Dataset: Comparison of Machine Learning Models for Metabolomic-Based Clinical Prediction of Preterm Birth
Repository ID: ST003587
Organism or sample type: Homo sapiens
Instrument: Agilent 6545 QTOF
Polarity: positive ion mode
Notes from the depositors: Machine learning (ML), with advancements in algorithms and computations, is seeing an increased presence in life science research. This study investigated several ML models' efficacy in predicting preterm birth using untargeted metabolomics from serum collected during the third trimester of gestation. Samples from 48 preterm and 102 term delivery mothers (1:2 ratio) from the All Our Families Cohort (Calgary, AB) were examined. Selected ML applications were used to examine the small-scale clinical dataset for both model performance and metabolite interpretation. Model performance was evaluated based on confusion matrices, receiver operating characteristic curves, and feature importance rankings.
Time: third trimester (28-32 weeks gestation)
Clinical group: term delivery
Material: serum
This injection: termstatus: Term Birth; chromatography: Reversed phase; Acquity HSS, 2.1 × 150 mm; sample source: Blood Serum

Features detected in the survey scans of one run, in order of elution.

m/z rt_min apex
387.178 8.27 3.1e3
425.134 8.27 2.3e3
404.205 8.27 2.1e3
189.090 8.27 1.1e3
542.835 8.27 7.1e2
520.320 8.27 1.5e3
564.346 8.27 1.2e3
185.153 8.27 6.4e2
405.187 8.28 2.7e3
207.135 8.28 2.3e3
291.205 8.28 8.1e2
542.333 8.29 1.3e3
359.181 8.30 3.7e3
347.180 8.30 1.1e3
520.822 8.30 8.4e2
285.205 8.30 3.8e3
335.182 8.30 3.3e3
191.598 8.30 1.3e3
396.239 8.30 8.6e2
418.252 8.30 7.1e2
303.216 8.31 3.0e3
171.085 8.31 8.9e2
498.307 8.31 1.3e3
341.169 8.32 1.3e3
327.155 8.32 7.8e2
126.075 8.32 1.2e3
379.171 8.33 1.9e3
105.561 8.33 9.5e2
498.809 8.33 8.8e2
681.436 8.34 1.1e3
374.226 8.34 1.0e3
280.188 8.35 7.6e2
307.114 8.35 6.5e2
476.294 8.35 1.1e3
637.410 8.36 1.7e3
251.088 8.36 1.1e3
235.130 8.36 8.0e2
279.192 8.37 1.2e3
316.283 8.37 1.0e3
452.187 8.37 7.0e2
254.120 8.38 3.6e3
255.156 8.38 2.4e3
311.145 8.38 2.4e3
476.185 8.38 8.3e2
476.795 8.38 6.3e2
386.252 8.38 2.9e3
224.604 8.38 1.3e3
251.162 8.38 1.1e3
453.179 8.38 7.9e2
759.427 8.39 1.6e3
341.120 8.39 9.7e2
221.116 8.39 6.7e2
333.166 8.40 2.1e3
472.301 8.40 1.4e3
407.201 8.40 1.0e3
593.385 8.40 2.4e3
450.319 8.40 1.3e3
454.281 8.40 9.5e2
212.586 8.41 6.7e2
269.171 8.42 2.6e3
137.522 8.42 1.4e3
93.989 8.42 1.1e3
121.028 8.42 8.4e2
307.048 8.42 2.7e3
275.161 8.42 1.6e3
242.069 8.42 1.3e3
531.218 8.42 1.1e3
114.502 8.42 1.0e3
324.038 8.42 9.1e2
172.052 8.42 8.9e2
299.182 8.43 3.5e3
467.166 8.43 3.1e3
181.038 8.43 6.4e2
505.333 8.45 4.7e3
549.359 8.45 3.6e3
251.127 8.45 1.3e3
267.134 8.45 8.1e2
209.117 8.45 7.1e2
174.559 8.45 6.6e2
379.207 8.45 6.5e2
301.176 8.45 6.5e2
316.320 8.46 1.4e3
506.336 8.46 9.8e2
349.161 8.46 8.5e2
228.101 8.46 7.4e2
313.175 8.46 6.9e2
432.268 8.46 6.3e2
173.078 8.47 7.4e2
440.232 8.47 6.4e2
345.166 8.47 7.2e2
439.228 8.48 2.6e3
272.293 8.48 2.0e3
157.083 8.49 1.4e3
319.150 8.50 2.5e3
153.127 8.52 9.5e2
332.315 8.53 2.0e3
171.138 8.53 8.7e2
193.120 8.53 8.1e2
213.096 8.53 2.5e3
335.218 8.53 7.6e2
369.226 8.54 4.5e3
209.153 8.54 4.5e3
122.096 8.54 1.6e3
331.150 8.54 1.4e3
231.135 8.54 2.1e3
253.119 8.54 1.0e3
233.608 8.54 1.0e3
305.171 8.54 7.9e2
121.088 8.55 1.4e3
306.204 8.55 6.3e2
269.208 8.56 8.7e2
303.155 8.56 1.1e3
456.351 8.56 7.3e2
223.131 8.56 6.6e2
305.208 8.57 6.9e2
331.223 8.57 9.1e2
418.283 8.58 1.1e3
186.185 8.59 3.7e3
101.950 8.59 1.8e3
415.210 8.59 1.6e3
321.166 8.59 9.4e2
142.976 8.60 1.4e3
453.166 8.60 9.8e2
249.145 8.60 9.6e2
447.273 8.61 1.4e3
405.186 8.61 1.0e3
323.146 8.61 8.9e2
347.181 8.62 2.7e3
207.135 8.62 1.2e3
615.380 8.62 7.4e2
308.124 8.62 2.4e3
286.143 8.62 1.3e3
355.147 8.62 9.3e2
195.583 8.63 1.8e3
272.294 8.63 1.9e3
315.155 8.63 9.4e2
445.198 8.63 7.3e2
332.315 8.64 3.7e3
277.140 8.64 2.0e3
491.298 8.64 8.4e2
571.354 8.65 9.5e2
252.122 8.66 2.5e3
135.080 8.66 1.2e3
261.145 8.66 1.2e3
523.300 8.66 1.1e3
98.984 8.66 1.0e3
165.572 8.66 8.2e2
365.192 8.66 6.4e2
348.988 8.66 3.8e3
251.163 8.66 2.7e3
325.197 8.66 9.6e2
417.223 8.66 7.7e2
119.086 8.66 7.4e2
289.176 8.67 2.3e3
317.134 8.67 1.3e3
329.003 8.67 1.3e3
352.983 8.67 1.0e3
373.255 8.67 2.4e3
327.007 8.67 1.2e3
258.278 8.67 9.5e2
469.286 8.68 9.9e2
239.124 8.68 9.7e2
407.202 8.68 8.8e2
339.213 8.68 8.7e2
212.200 8.68 8.3e2
278.180 8.68 1.5e3
549.843 8.68 6.2e2
164.077 8.70 1.0e3
271.189 8.70 9.3e2
345.202 8.70 2.7e3
425.260 8.70 1.6e3
184.590 8.70 1.1e3
257.174 8.71 9.6e2
341.171 8.72 2.5e3
343.246 8.72 2.0e3
200.106 8.72 1.1e3
330.299 8.72 3.1e3
361.257 8.72 1.7e3
403.748 8.72 8.8e2
425.761 8.73 7.6e2
186.956 8.73 1.5e3
329.171 8.73 8.4e2
527.328 8.73 8.4e2
265.140 8.73 7.4e2
324.216 8.74 8.9e2
363.176 8.74 2.1e3
316.187 8.74 1.0e3
221.151 8.75 4.1e3
195.583 8.75 2.0e3
403.247 8.75 2.0e3
235.166 8.75 1.9e3
379.171 8.76 9.4e2
309.159 8.77 3.9e3
381.234 8.77 1.9e3
739.479 8.77 1.0e3
433.254 8.79 7.9e2
237.145 8.79 9.7e2
329.228 8.80 3.3e3
386.252 8.80 1.2e3
351.214 8.80 1.1e3
295.152 8.80 8.8e2
369.225 8.81 9.4e2
468.306 8.81 9.1e2
483.302 8.81 6.4e2
407.181 8.82 9.9e2
313.164 8.82 9.9e2
381.736 8.82 8.1e2
195.137 8.82 7.0e2
224.603 8.82 6.6e2
505.316 8.82 8.6e2
167.078 8.82 7.1e2
146.564 8.82 6.7e2
431.260 8.83 8.0e2
412.320 8.83 3.1e3
331.141 8.83 8.5e2
269.172 8.83 7.9e2
453.244 8.84 2.2e3
163.585 8.84 2.1e3
453.170 8.84 8.8e2
696.456 8.84 6.6e2
143.072 8.84 6.6e2
777.392 8.84 1.4e3
233.586 8.85 2.7e3
823.376 8.85 1.4e3
404.218 8.85 9.1e2
432.250 8.85 7.7e2
425.147 8.85 7.3e2
339.213 8.86 3.8e3
160.562 8.86 3.1e3
172.170 8.86 3.0e3
695.453 8.86 2.2e3
254.100 8.86 1.3e3
181.075 8.86 1.3e3
795.358 8.86 8.6e2
335.145 8.86 8.2e2
564.346 8.88 7.3e2
651.427 8.89 3.6e3
323.146 8.90 2.1e3
449.213 8.91 1.7e3
319.187 8.91 1.1e3
314.304 8.91 8.2e2
375.212 8.92 8.1e2
607.401 8.93 4.4e3
316.187 8.93 2.6e3
335.181 8.93 2.1e3
345.202 8.93 2.0e3
542.332 8.93 1.0e3
251.198 8.93 9.7e2
281.172 8.93 7.7e2
359.218 8.93 3.1e3
380.255 8.93 2.2e3
267.155 8.93 1.3e3
501.176 8.93 1.1e3
347.144 8.93 9.4e2
333.202 8.93 8.7e2
249.086 8.93 8.7e2
257.113 8.93 8.5e2
305.171 8.93 7.5e2
317.171 8.93 6.9e2
365.191 8.93 6.7e2
125.986 8.94 3.6e3
289.138 8.94 1.9e3
336.178 8.94 1.7e3
569.327 8.94 1.2e3
353.094 8.94 8.7e2
483.255 8.94 7.3e2
351.176 8.94 6.3e2
369.127 8.94 4.7e3
238.111 8.94 2.5e3
271.086 8.94 2.3e3
363.176 8.94 9.7e2
284.116 8.94 8.8e2
243.941 8.94 8.7e2
437.114 8.94 8.3e2
254.083 8.94 6.9e2
273.143 8.94 6.7e2
299.080 8.95 2.8e3
353.132 8.95 2.6e3
90.976 8.95 2.5e3
197.084 8.95 2.3e3
297.109 8.95 2.1e3
285.146 8.95 2.1e3
244.128 8.95 1.7e3
203.102 8.95 1.6e3
243.090 8.95 1.1e3
288.921 8.95 1.0e3
396.240 8.95 9.5e2
265.072 8.95 7.9e2
220.934 8.95 7.0e2
402.237 8.95 6.7e2
273.081 8.95 6.7e2
361.196 8.95 6.4e2
333.058 8.95 6.2e2
357.202 8.95 1.2e3
331.186 8.95 8.9e2
347.217 8.95 6.3e2
278.208 8.96 2.1e3
421.119 8.96 7.1e2
341.159 8.96 7.1e2
447.195 8.96 1.4e3
341.132 8.96 9.3e2
645.322 8.96 7.7e2
343.186 8.96 7.1e2
602.445 8.96 6.6e2
497.271 8.97 4.0e3
327.192 8.97 1.8e3
319.150 8.97 1.6e3
249.182 8.97 9.9e2
353.192 8.97 9.6e2
420.257 8.97 8.8e2
209.190 8.98 4.6e3
235.167 8.98 2.7e3
144.585 8.98 6.6e2
623.341 8.98 6.3e2
191.179 8.98 1.9e3
505.179 8.98 1.1e3
153.127 8.98 8.8e2
135.116 8.98 7.6e2
495.830 8.98 7.6e2
183.080 8.99 8.9e2
622.387 8.99 6.4e2
119.085 9.00 4.1e3
281.137 9.00 1.2e3
520.321 9.00 1.2e3
135.080 9.00 1.2e3
458.252 9.00 7.2e2
107.085 9.00 7.0e2
227.083 9.00 3.7e3
846.440 9.00 2.5e3
234.148 9.00 1.7e3
867.368 9.00 8.9e2
490.289 9.01 3.7e3
285.203 9.01 1.5e3
91.054 9.01 9.5e2
558.419 9.01 7.8e2
253.631 9.01 2.5e3
247.596 9.01 1.2e3
498.307 9.02 1.8e3
805.411 9.04 2.8e3
311.159 9.04 7.5e2
186.185 9.04 4.3e3
379.171 9.04 1.7e3
369.226 9.04 1.5e3
393.222 9.05 1.6e3
224.603 9.05 6.5e2
498.808 9.06 9.9e2
321.166 9.06 7.1e2
176.143 9.06 4.8e3
239.161 9.06 1.8e3
359.218 9.07 2.6e3
247.166 9.07 1.1e3
476.294 9.08 2.4e3
121.089 9.08 1.3e3
473.816 9.09 1.0e3
224.143 9.09 9.8e2
578.361 9.09 6.6e2
198.185 9.10 1.6e3
476.796 9.10 1.2e3
279.192 9.10 9.3e2
220.167 9.10 8.2e2
454.281 9.10 3.1e3
514.393 9.10 9.1e2
451.803 9.11 1.1e3
241.119 9.11 8.2e2
373.197 9.12 1.5e3
274.179 9.12 1.5e3
219.137 9.12 9.9e2
122.096 9.13 1.6e3
520.351 9.13 1.6e3
323.147 9.14 1.6e3
344.314 9.14 9.5e2
329.171 9.14 7.7e2
494.322 9.15 1.4e3
307.223 9.15 1.1e3
497.270 9.15 6.4e2
432.268 9.16 3.9e3
518.322 9.16 3.6e3
278.638 9.16 1.4e3
540.304 9.16 1.2e3
637.393 9.16 6.4e2
303.192 9.17 3.4e3
425.213 9.17 1.2e3
335.160 9.18 4.8e3
255.155 9.18 7.0e2
429.790 9.19 1.1e3
259.166 9.19 9.5e2
361.161 9.19 8.3e2
615.380 9.19 8.3e2
261.146 9.19 7.1e2
542.323 9.20 3.1e3
290.638 9.20 9.7e2
797.521 9.20 1.1e3
564.304 9.20 1.0e3
495.188 9.21 1.6e3
365.171 9.21 1.5e3
324.141 9.21 1.3e3
153.572 9.21 7.7e2
294.211 9.21 6.9e2
341.170 9.21 6.7e2
470.367 9.21 6.4e2
